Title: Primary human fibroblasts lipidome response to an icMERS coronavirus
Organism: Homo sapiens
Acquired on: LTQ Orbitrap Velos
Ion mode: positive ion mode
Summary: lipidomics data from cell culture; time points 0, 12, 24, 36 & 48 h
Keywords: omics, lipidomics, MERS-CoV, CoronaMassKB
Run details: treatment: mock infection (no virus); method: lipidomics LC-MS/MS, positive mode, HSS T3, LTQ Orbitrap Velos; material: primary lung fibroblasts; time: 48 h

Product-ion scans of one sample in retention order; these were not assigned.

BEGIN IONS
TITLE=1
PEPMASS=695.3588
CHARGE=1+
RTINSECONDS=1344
639.4199 100
686.6139 81
677.6904 79
630.2050 39
637.5259 31
659.0219 31
633.6808 30
311.3165 24
619.4984 24
656.8830 23
539.4189 22
577.4032 21
660.4474 20
661.1871 20
END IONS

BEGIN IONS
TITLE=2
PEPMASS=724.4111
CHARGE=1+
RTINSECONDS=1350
690.5643 100
675.5112 69
674.5609 22
692.5622 21
637.3856 10
647.5543 8
706.4440 7
184.0287 5
666.5544 4
715.5118 4
233.0755 3
659.3341 3
707.3693 3
520.3331 3
END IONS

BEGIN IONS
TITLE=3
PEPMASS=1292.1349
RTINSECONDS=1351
974.6902 100
661.2434 13
931.2391 6
1273.8903 6
1173.4307 5
949.4730 4
1016.3134 3
END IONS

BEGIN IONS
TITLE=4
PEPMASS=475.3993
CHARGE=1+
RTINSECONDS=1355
363.3391 100
321.3434 24
460.5049 20
419.3782 10
403.4328 8
364.3454 7
209.1650 6
457.5593 6
461.5574 5
291.3428 2
322.2490 1
402.4528 1
458.4747 1
404.4760 1
END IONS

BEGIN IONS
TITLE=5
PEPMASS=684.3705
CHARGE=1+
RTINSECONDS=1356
583.2501 100
639.3122 41
582.2472 38
527.1879 20
526.1853 12
359.0284 10
341.0181 7
184.0725 6
638.3113 5
225.0443 4
273.2879 3
313.3049 3
667.6830 3
576.7168 3
END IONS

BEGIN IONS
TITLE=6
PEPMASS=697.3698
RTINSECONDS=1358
581.2436 100
637.3063 86
659.2876 19
525.1838 10
599.4986 4
246.2307 3
215.8900 3
184.0714 3
446.4229 3
189.0248 3
143.8436 3
196.8774 3
559.0251 3
END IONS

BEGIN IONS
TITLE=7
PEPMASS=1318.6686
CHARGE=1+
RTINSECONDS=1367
1301.1254 100
1284.4384 35
659.4489 35
638.2928 20
1218.9231 16
681.1777 14
682.5579 11
852.6149 8
792.3707 7
1233.7489 7
1300.0748 6
551.5808 5
END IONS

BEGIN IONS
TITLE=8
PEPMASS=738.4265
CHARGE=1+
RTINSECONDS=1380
720.5530 100
721.4638 70
352.2696 54
281.0678 36
465.3130 35
577.4158 32
681.7134 32
694.9269 30
634.7073 29
703.9793 28
651.9346 28
680.6699 28
283.3065 28
667.6810 27
END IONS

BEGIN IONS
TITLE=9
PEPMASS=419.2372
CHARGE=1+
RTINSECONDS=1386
297.1913 100
221.1274 51
117.0505 37
193.0868 21
401.3052 12
219.1509 9
363.2481 6
323.1616 4
181.1257 4
167.1140 2
341.2806 2
221.7708 2
121.0899 2
296.0645 1
END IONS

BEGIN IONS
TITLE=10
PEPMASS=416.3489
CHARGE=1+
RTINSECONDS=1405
297.3627 100
398.4807 87
399.3936 60
371.4332 31
381.3268 16
353.3651 13
380.3438 12
358.9484 11
328.4034 9
300.2498 8
356.1307 7
407.6603 7
370.4116 7
284.2896 6
END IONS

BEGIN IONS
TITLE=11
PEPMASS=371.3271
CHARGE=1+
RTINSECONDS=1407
355.1277 100
283.3286 49
259.2048 39
315.3336 26
241.1866 14
129.0231 13
245.2343 12
352.6857 12
326.3745 11
287.2452 10
335.3505 10
343.3867 9
147.0370 8
313.3515 8
END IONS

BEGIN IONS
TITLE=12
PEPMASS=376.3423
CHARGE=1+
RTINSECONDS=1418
130.9610 100
112.9563 36
331.3551 14
82.9527 12
85.0635 10
111.0072 8
275.3184 5
191.2087 5
95.0718 5
341.3806 5
359.3599 4
165.1627 3
123.0742 3
293.3096 3
END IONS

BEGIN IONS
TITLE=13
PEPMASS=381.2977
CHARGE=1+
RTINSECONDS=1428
363.3674 100
277.3257 21
345.3746 15
335.3780 12
126.9832 12
291.3596 10
321.3323 10
307.3566 9
113.0312 8
364.3575 7
319.3404 7
323.3861 7
289.3214 6
109.1325 5
END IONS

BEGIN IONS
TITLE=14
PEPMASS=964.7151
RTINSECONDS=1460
947.7725 100
483.3830 16
482.5137 15
357.3880 8
903.8304 6
948.9108 6
313.3912 6
946.2071 3
397.3668 3
723.6148 3
855.4639 3
880.0562 3
577.4798 3
465.4515 3
END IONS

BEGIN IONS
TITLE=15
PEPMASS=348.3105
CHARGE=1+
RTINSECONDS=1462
151.0967 100
242.0794 57
154.1202 55
128.9673 52
113.9540 46
156.0811 46
259.9902 43
104.9022 40
END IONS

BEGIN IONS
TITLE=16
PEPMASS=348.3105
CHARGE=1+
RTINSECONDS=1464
151.0518 100
330.3528 65
152.0901 46
286.3591 34
133.1253 26
154.0934 24
89.0606 17
221.1165 15
288.3325 13
97.9978 9
113.0039 9
139.0375 9
313.1806 9
270.0968 8
END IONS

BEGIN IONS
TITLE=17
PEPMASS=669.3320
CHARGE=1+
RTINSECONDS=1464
613.2687 100
369.1826 70
669.3314 41
557.2068 34
181.0262 9
301.1563 8
313.1198 7
501.1440 4
245.0940 3
283.1097 2
383.1985 1
637.3049 1
339.1724 1
END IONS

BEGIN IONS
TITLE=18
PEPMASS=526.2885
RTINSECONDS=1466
465.2353 100
184.0736 59
526.2881 50
167.9799 25
104.1069 24
185.0771 22
186.0780 12
483.2449 6
105.1102 6
508.3690 4
185.9901 2
343.3122 1
507.3661 1
133.0859 1
END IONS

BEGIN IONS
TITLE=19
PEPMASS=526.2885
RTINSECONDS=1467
465.2932 100
508.4734 89
518.0708 16
184.0397 14
507.4904 11
509.5443 11
463.4821 7
185.0934 6
506.5245 3
481.4169 3
167.9679 3
186.0852 3
466.3586 2
327.2068 2
END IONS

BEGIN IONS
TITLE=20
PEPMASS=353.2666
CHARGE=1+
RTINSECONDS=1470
317.3076 100
335.3370 98
151.0664 96
193.2469 62
123.0703 59
137.1161 53
109.0719 51
165.1824 44
191.2122 41
275.3227 31
111.0925 30
179.1880 28
95.0423 25
97.1332 22
END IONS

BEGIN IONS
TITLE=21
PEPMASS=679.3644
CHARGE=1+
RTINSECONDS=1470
184.0734 100
301.2114 48
217.0642 23
128.9533 13
185.0784 11
335.1055 11
621.3088 10
160.0422 9
220.0416 8
670.6398 8
496.7944 7
271.7121 7
658.6797 7
102.9233 7
END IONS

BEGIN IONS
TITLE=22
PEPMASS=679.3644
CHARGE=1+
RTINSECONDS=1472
502.5139 100
661.5472 62
621.5314 57
662.5826 37
301.2604 28
184.0843 27
619.2364 26
401.2611 21
423.2099 9
491.4098 8
643.6884 8
407.4328 7
397.3710 6
534.6458 6
END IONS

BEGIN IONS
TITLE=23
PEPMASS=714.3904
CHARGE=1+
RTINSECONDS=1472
613.2685 100
669.3312 85
369.1826 36
557.2067 20
184.0737 5
301.1563 3
313.1196 3
181.0255 2
501.1419 1
283.1100 1
245.0926 1
301.2103 1
END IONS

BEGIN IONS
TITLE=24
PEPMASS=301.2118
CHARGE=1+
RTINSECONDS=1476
283.2839 100
227.1709 49
245.2020 34
135.0931 31
240.2946 29
259.2638 26
273.3000 26
177.0754 21
241.2198 19
284.3547 18
292.3655 17
231.1980 16
149.1317 15
124.8713 13
END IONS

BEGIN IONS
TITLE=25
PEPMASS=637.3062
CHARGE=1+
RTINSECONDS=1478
581.2429 100
525.1806 37
637.3069 15
393.0865 15
337.0236 6
301.2112 4
469.1193 4
184.0738 3
147.1171 1
239.0472 1
295.1089 1
END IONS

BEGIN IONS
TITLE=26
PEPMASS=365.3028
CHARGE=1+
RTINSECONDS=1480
347.3530 100
348.3524 18
329.3637 13
291.3283 12
305.1856 10
97.0199 8
109.1172 8
307.3094 6
309.3211 6
211.1716 5
321.3078 5
165.1761 5
179.1772 5
324.3638 5
END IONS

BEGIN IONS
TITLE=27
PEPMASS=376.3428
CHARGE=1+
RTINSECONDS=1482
302.2140 100
293.1861 35
137.0188 21
301.2122 21
259.2853 11
END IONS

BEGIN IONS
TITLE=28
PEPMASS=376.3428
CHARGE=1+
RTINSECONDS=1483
302.2372 100
321.3943 45
341.2763 29
331.3416 27
376.3398 25
316.3393 25
313.3876 24
259.3022 24
317.3501 23
247.2575 17
267.2722 17
173.1658 17
109.0815 17
219.0296 16
END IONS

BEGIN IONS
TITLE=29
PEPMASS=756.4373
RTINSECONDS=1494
184.0734 100
146.9829 16
697.4647 13
573.4926 12
669.3264 9
551.4897 7
90.1037 7
465.7733 7
674.7784 7
106.1243 7
101.9637 7
120.0021 7
651.5525 6
730.8983 6
END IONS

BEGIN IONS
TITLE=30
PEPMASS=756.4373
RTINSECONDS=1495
697.6053 100
669.4501 96
573.6832 20
696.6425 18
698.5897 11
738.9459 11
500.3708 10
551.7294 8
378.2966 7
693.6660 6
572.7703 6
681.6097 6
184.1106 6
571.7230 6
END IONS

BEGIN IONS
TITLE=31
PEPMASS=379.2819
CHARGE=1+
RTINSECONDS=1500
361.3644 100
334.3525 52
319.2552 26
323.2720 21
362.2966 12
343.3328 11
321.3145 8
333.3629 8
165.1310 6
250.3008 6
193.1250 5
249.1524 4
237.2860 4
235.2702 4
END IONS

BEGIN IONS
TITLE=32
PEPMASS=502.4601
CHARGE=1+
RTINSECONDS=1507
390.4791 100
485.5372 38
363.4490 34
484.4868 29
377.3374 23
251.1616 10
439.4911 9
389.3737 8
401.2883 7
493.9832 7
391.4663 7
417.2778 7
457.4287 7
445.5099 6
END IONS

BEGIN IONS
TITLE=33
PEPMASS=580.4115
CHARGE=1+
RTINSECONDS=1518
496.4155 100
301.2062 31
524.5609 24
302.1860 10
525.3868 8
562.5367 6
497.4449 4
376.3313 3
571.4827 3
563.6025 2
440.3882 2
517.3769 2
478.4331 1
439.4451 1
END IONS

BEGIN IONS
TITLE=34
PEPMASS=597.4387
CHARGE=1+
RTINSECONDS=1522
580.6559 100
579.5771 27
219.2068 22
537.4463 21
341.3967 17
542.4616 9
539.7600 9
552.5921 8
561.6318 7
283.3175 7
578.5923 7
340.2507 7
538.8098 6
503.5779 5
END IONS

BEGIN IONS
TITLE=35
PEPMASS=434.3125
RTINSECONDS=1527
178.0275 100
162.0088 64
179.0354 40
137.0009 27
163.0040 15
138.9926 6
120.9817 4
184.0736 4
125.0001 2
130.0870 2
109.1010 1
148.9881 1
121.9771 1
179.9958 1
END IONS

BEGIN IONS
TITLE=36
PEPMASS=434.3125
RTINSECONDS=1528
177.9645 100
161.9355 33
136.8842 22
178.9897 18
417.3365 13
416.3800 13
377.2994 5
162.9597 4
374.2808 3
389.3260 3
376.3291 3
137.8828 3
283.3131 2
120.9139 2
END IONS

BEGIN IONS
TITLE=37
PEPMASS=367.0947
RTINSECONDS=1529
349.3243 100
311.3221 48
309.1038 38
123.1120 26
331.3748 22
340.1130 18
293.3180 16
307.3393 12
165.1707 10
137.0608 10
179.1876 9
247.2724 8
151.1094 7
233.2216 7
END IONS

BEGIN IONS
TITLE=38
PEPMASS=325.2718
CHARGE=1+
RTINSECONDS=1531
307.2845 100
289.2234 28
308.3577 19
267.2912 9
123.1200 7
109.0339 7
149.0290 7
97.1114 6
205.2524 5
137.0684 5
165.1611 5
265.2592 5
191.2355 5
251.1522 5
END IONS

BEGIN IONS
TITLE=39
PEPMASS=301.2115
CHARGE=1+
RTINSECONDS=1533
283.2881 100
284.3011 54
172.9156 21
189.1931 17
257.2067 15
175.1337 14
111.0509 14
123.1177 13
95.1088 10
265.3106 10
213.1449 9
171.2233 9
155.1951 9
211.0153 8
END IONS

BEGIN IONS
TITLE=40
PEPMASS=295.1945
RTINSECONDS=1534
277.3316 100
249.2769 21
109.0966 17
151.1561 16
111.0598 14
253.2153 9
125.0163 9
95.1076 9
239.1795 8
278.2669 7
179.2273 7
83.1158 6
123.1066 5
237.2255 5
END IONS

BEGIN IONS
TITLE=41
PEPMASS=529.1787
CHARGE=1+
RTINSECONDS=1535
512.1561 100
511.2407 57
471.1100 20
391.3618 19
448.2970 15
469.3364 13
403.2715 13
473.3622 12
519.2122 11
455.3882 10
484.2115 9
436.8404 9
444.3151 8
447.2674 8
END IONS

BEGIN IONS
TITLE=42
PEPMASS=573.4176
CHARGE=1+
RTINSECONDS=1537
555.5427 100
426.4848 53
515.4705 44
514.4081 43
556.6266 30
513.4489 19
425.4937 18
317.2227 18
499.5383 17
538.7025 15
187.1756 14
494.3569 13
529.6323 13
379.3878 12
END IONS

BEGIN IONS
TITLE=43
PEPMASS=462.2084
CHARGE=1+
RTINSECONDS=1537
224.9792 100
223.9783 32
222.9771 7
208.9842 5
207.9755 4
123.1167 3
462.2093 3
109.1013 3
95.0854 2
206.9761 2
460.1873 2
302.1095 1
137.1329 1
459.1761 1
END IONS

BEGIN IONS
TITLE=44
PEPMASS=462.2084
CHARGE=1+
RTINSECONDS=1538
445.4540 100
446.2657 60
403.3322 42
405.3727 26
389.3826 22
444.5311 21
305.1432 18
390.4326 15
376.3503 9
387.0161 9
431.4128 8
207.1280 7
375.4431 7
407.3412 7
END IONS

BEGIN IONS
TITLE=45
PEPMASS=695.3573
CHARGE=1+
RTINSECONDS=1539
637.6035 100
579.7598 62
678.4932 41
438.3243 36
613.5809 35
635.9017 33
677.7104 31
635.0658 29
184.1633 26
639.5305 26
417.3210 26
601.6403 25
506.4718 22
440.4671 22
END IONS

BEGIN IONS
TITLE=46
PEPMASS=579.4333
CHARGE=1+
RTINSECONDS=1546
301.2435 100
562.4861 38
561.5838 22
571.1599 12
519.5018 10
563.1293 8
496.4045 7
302.2130 6
534.4956 6
385.3343 4
521.5091 4
537.4630 3
273.7480 3
505.8710 3
END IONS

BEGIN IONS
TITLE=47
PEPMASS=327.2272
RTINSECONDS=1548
251.0734 100
309.3510 92
299.2362 34
267.2972 33
281.2996 31
239.2574 18
253.2185 14
197.0422 11
282.3315 11
175.0151 10
271.1678 8
285.3089 8
137.0121 7
87.9869 6
END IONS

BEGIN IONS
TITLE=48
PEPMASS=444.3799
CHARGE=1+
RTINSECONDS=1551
426.4544 100
427.2856 62
428.1615 42
381.4365 38
285.3350 27
318.2577 23
409.3891 21
384.3484 20
399.4355 19
293.3397 16
388.1770 15
207.1300 15
303.2621 14
323.0572 13
END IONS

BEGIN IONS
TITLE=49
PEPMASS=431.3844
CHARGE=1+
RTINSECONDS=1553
244.0674 100
173.0556 33
228.1370 20
209.0968 15
163.0983 11
226.1366 10
191.1790 9
149.0858 6
131.0374 6
198.1398 5
208.1897 5
94.9775 5
386.3853 4
181.1060 4
END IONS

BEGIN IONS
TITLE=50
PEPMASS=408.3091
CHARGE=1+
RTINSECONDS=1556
250.1311 100
221.1199 88
266.1366 68
362.3382 65
249.1590 31
363.2924 27
222.1366 19
220.1444 19
390.4099 11
334.3215 10
294.1841 9
391.3214 7
248.1519 6
267.1927 5
END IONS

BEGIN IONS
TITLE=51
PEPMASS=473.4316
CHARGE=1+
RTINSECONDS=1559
455.5031 100
417.3770 70
456.4499 52
415.4703 30
413.4619 29
399.4606 20
410.4125 20
205.2189 19
277.1304 19
361.3039 17
418.3350 17
239.2255 16
259.1597 13
389.2690 13
END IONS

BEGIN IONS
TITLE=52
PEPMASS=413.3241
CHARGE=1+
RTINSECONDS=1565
395.2476 100
245.1334 41
368.4435 33
396.2936 28
357.2579 24
287.1400 19
353.3964 14
301.1240 13
269.1943 11
339.2896 10
355.2567 9
377.4075 7
128.9816 6
275.1931 6
END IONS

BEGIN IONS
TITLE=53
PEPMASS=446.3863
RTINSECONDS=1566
429.3535 100
430.2259 96
428.3884 79
390.3757 28
373.3529 21
307.3506 16
386.4263 14
361.1374 13
129.0213 12
359.8088 12
255.2151 11
308.3792 11
431.3289 10
369.4060 10
END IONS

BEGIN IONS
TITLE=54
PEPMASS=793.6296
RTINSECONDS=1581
735.6057 100
775.6385 74
608.6052 64
607.7201 39
776.5391 39
695.6183 36
731.0693 30
733.3651 27
717.6107 25
606.6641 24
589.5460 21
514.4366 20
708.4494 20
700.5775 19
END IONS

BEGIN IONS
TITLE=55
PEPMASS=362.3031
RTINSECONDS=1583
345.3091 100
344.3467 90
236.2301 18
260.0931 18
235.0834 17
277.1416 16
320.3380 14
243.2594 14
307.2179 14
231.2480 11
238.0821 10
220.2120 8
78.9426 8
339.2607 6
END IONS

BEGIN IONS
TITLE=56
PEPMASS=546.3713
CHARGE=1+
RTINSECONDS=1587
487.2799 100
104.1068 45
146.9821 10
341.3079 5
352.3159 5
278.0748 5
210.9858 5
451.1787 4
177.0399 4
326.7172 4
465.8225 4
233.1907 4
343.7894 4
294.8597 4
END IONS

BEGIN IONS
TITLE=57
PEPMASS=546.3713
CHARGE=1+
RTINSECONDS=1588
529.5140 100
487.3632 89
528.5903 36
501.4672 19
415.4536 14
511.5417 13
352.3793 13
510.4141 11
483.4509 10
278.1808 9
527.6257 8
459.3581 8
383.4406 8
489.8243 7
END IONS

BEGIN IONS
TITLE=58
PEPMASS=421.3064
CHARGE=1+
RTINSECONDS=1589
376.2596 100
193.0833 16
403.3625 5
109.1012 5
123.1168 3
137.1326 3
149.0602 2
347.2948 2
135.1162 2
97.1007 2
128.9781 2
231.2015 2
327.2439 1
95.9706 1
END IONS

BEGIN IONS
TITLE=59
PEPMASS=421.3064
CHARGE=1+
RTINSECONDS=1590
403.3642 100
376.3891 87
361.2999 15
365.3522 12
385.4585 10
404.3468 9
193.0627 9
347.3507 8
363.2886 7
343.3883 5
267.2570 5
358.3360 4
249.2909 4
331.3201 4
END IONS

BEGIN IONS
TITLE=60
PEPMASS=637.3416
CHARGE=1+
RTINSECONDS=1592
353.1879 100
637.3446 91
581.2887 88
581.2162 23
525.2272 20
165.0312 15
297.1255 13
525.1645 12
393.0864 8
241.0626 8
337.0230 3
184.0734 3
229.0988 3
239.0843 2
END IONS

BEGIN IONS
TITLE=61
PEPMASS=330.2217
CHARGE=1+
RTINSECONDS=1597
270.2428 100
130.0860 27
148.0972 22
227.2005 20
179.0827 16
162.9607 16
205.9578 15
94.9380 15
216.1120 14
91.9248 13
END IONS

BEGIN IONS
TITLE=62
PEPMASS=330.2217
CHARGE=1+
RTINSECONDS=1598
270.2502 100
312.3073 66
295.3048 24
253.1443 19
313.2112 16
268.3322 16
252.0319 13
254.0479 13
267.2379 11
221.2357 9
148.1306 8
248.1849 6
203.0294 6
272.3280 6
END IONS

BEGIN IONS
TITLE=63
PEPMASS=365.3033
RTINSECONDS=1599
347.3305 100
307.3120 34
329.4020 22
123.0264 17
305.3267 14
109.0627 13
319.2751 12
165.1326 11
137.0819 9
151.1001 7
323.2775 7
221.2151 7
239.2384 6
162.9669 6
END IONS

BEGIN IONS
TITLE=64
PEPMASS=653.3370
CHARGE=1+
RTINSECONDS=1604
597.3599 100
621.4671 11
367.3483 8
447.2089 8
598.4786 7
635.4749 6
391.1301 6
595.5926 5
510.4692 5
385.2935 4
541.3923 3
353.3538 3
337.2680 3
311.2372 3
END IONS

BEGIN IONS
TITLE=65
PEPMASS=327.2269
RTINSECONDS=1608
309.2961 100
251.0086 59
299.2271 25
285.3452 18
291.3319 11
281.2137 10
175.0632 9
243.2506 8
253.2137 8
267.1768 8
122.9786 7
111.0511 7
271.2073 6
277.3085 5
END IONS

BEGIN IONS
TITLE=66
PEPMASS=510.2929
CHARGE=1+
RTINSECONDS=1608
449.2405 100
167.9798 48
510.2927 29
426.3115 29
291.1945 13
104.1069 10
384.2285 9
467.2510 9
184.0735 7
124.9374 5
300.1721 4
185.9903 3
240.0997 2
207.1363 2
END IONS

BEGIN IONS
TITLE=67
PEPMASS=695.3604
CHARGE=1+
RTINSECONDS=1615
594.5851 100
637.5016 91
595.6218 51
676.6662 31
677.6760 30
639.6408 24
571.5037 22
583.5414 22
678.5099 21
184.0810 19
596.5967 19
634.4951 16
633.3221 16
621.2413 16
END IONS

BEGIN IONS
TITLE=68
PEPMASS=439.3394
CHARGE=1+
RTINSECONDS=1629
421.4028 100
379.4294 45
383.3209 33
365.3416 26
422.3494 25
403.4588 20
355.2930 19
327.3719 13
381.3840 13
307.3571 13
281.2478 12
363.2632 12
397.4100 11
239.2835 11
END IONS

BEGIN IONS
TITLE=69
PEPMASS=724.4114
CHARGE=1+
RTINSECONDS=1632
707.5250 100
639.3770 90
664.7203 84
184.0331 71
600.4990 70
666.5363 68
533.4372 60
599.6256 56
665.6347 55
706.6900 48
681.1947 46
555.2383 43
637.3645 43
705.7830 43
END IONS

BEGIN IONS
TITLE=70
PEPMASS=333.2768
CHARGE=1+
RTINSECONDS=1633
315.2915 100
202.2399 30
231.1055 26
163.1202 25
207.2582 22
137.1234 20
277.2447 20
235.2679 18
275.7697 16
249.1463 13
259.1958 11
219.2159 11
177.1526 11
95.1273 11
END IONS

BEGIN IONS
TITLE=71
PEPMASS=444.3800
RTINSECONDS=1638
426.4842 100
427.4660 81
388.3705 77
223.2152 67
429.2724 38
384.1693 32
224.2025 32
399.3673 19
386.4675 18
385.3264 17
301.3371 13
363.3612 11
262.2838 11
436.5116 11
END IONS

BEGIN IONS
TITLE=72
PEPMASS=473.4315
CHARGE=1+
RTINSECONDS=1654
455.4389 100
417.4183 99
410.4837 41
456.3166 34
413.3585 33
415.3752 33
428.1240 24
361.3493 21
315.3470 21
181.1053 15
365.3883 14
313.3670 14
386.3919 13
265.1970 13
END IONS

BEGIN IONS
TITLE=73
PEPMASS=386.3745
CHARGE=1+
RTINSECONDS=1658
300.3265 100
297.2765 92
130.0871 60
368.3490 58
190.1294 56
191.8258 54
304.0840 50
218.1267 49
204.2133 48
95.9217 45
240.0521 45
358.6718 44
308.2455 43
205.1163 41
END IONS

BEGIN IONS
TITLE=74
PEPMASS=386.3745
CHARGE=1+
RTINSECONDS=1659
369.4055 100
368.4389 99
326.2258 56
297.2964 37
340.7039 33
327.3363 26
217.0948 24
137.9898 15
346.2769 13
339.3963 12
331.1658 12
330.2396 11
352.2770 11
269.1565 11
END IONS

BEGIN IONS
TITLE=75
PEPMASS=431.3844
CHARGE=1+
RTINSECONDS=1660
312.2981 100
311.2943 46
313.3006 42
98.9841 31
178.0861 19
132.0811 15
133.0856 10
166.0508 10
210.9506 6
407.9858 4
336.7862 4
282.9253 4
END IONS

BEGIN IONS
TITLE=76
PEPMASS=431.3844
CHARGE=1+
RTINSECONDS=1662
245.1249 100
244.1534 79
228.1379 66
229.1461 63
415.3970 33
227.1321 24
173.0896 19
174.0467 19
414.4852 16
163.1439 15
198.0905 13
193.0567 13
209.1098 12
199.1664 12
END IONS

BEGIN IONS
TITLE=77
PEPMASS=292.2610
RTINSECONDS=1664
274.2574 100
275.1664 86
236.1986 33
136.9507 27
228.2469 20
195.0873 19
250.9887 18
130.9988 17
234.2516 15
193.0290 15
203.2423 13
150.1308 13
164.0835 12
165.0780 12
END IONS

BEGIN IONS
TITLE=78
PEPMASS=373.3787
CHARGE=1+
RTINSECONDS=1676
284.2684 100
128.9529 57
342.1887 55
308.0830 46
355.3012 46
255.1238 43
256.0007 38
END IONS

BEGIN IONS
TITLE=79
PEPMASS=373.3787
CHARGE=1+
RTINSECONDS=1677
355.3805 100
357.2534 46
356.3487 41
289.3229 37
328.3987 35
285.0465 32
317.3254 21
301.3077 16
203.1254 13
284.3395 13
149.0148 13
218.0986 11
121.0315 11
313.3414 11
END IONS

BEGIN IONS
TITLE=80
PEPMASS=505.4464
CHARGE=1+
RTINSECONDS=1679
505.4464 100
393.3214 65
281.1958 54
351.3229 23
140.1071 8
239.1978 8
433.3998 5
127.0729 3
490.4224 2
266.1729 2
434.3570 1
138.1279 1
321.2760 1
209.1512 1
END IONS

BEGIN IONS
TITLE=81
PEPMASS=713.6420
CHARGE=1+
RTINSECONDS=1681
655.6911 100
695.6425 85
615.6586 51
696.6447 41
630.2709 38
439.4367 34
667.3088 34
628.3334 32
341.1848 25
406.4086 24
675.6371 24
598.5748 23
394.3899 22
513.5513 22
END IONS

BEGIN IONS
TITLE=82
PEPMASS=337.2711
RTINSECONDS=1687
319.3476 100
307.3333 65
183.2040 27
151.1602 25
281.2800 17
177.1646 14
193.1744 13
111.1200 12
165.1860 12
277.2774 12
291.3609 11
109.1041 9
195.1549 8
222.0933 7
END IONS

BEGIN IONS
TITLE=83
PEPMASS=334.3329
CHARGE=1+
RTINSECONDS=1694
317.3806 100
278.2211 22
224.1885 17
316.3856 10
264.3019 8
210.1844 8
198.2137 7
123.1294 7
95.1252 6
113.1189 6
274.0556 6
196.0967 5
271.2373 5
191.2222 5
END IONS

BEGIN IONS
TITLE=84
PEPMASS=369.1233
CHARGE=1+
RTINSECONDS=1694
149.0449 100
340.3575 67
299.0620 46
281.0512 45
341.3605 20
147.0657 17
167.0555 17
225.0434 5
309.2105 5
95.0851 5
313.1794 4
109.1011 4
295.2991 3
123.1166 3
END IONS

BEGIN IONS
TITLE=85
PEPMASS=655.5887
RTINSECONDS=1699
638.3791 100
637.7175 50
599.4448 38
595.4720 30
339.1244 21
639.5417 18
570.2289 18
610.6415 17
527.7096 13
353.3011 12
537.5970 12
517.3388 11
281.1855 10
582.7776 10
END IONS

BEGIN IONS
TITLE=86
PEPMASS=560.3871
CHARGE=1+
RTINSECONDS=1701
542.5681 100
543.4512 98
497.2566 57
515.4773 45
525.4562 44
501.5290 34
473.5186 21
426.7606 18
528.5861 17
411.6863 16
475.3435 16
397.4178 15
500.2175 14
524.3375 13
END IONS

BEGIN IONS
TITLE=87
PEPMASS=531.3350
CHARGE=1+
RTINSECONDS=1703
475.2610 100
309.1617 21
472.2920 11
361.2682 11
441.2550 10
443.2300 4
419.1995 3
398.2290 3
332.0405 3
327.2003 3
523.8672 3
128.9535 3
516.3991 3
105.8490 3
END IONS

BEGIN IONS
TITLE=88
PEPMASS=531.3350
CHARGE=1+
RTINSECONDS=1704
475.3295 100
513.4062 16
471.5405 10
361.3671 8
514.3513 8
441.3344 7
472.5595 6
473.5216 5
489.5319 4
457.4009 4
446.4493 4
395.4479 3
468.5694 3
495.4267 3
END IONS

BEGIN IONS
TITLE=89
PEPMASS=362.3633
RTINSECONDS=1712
306.2426 100
222.1854 88
166.1228 27
359.2544 18
306.0975 17
360.2581 9
133.9951 8
250.1807 7
144.8451 4
263.0437 4
107.0721 4
201.0411 4
309.0102 4
123.1177 4
END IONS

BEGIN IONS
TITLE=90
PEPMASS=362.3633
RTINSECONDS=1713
222.1460 100
306.2251 96
345.2352 19
344.3671 17
307.2261 8
250.1290 7
109.0832 7
317.2422 5
359.4423 4
301.1747 4
110.9994 4
305.2030 4
144.9143 4
335.6869 3
END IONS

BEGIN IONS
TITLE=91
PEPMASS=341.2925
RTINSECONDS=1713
341.2927 100
323.3130 3
296.2941 2
324.9850 1
128.9532 1
296.1180 1
271.2260 1
141.8179 1
END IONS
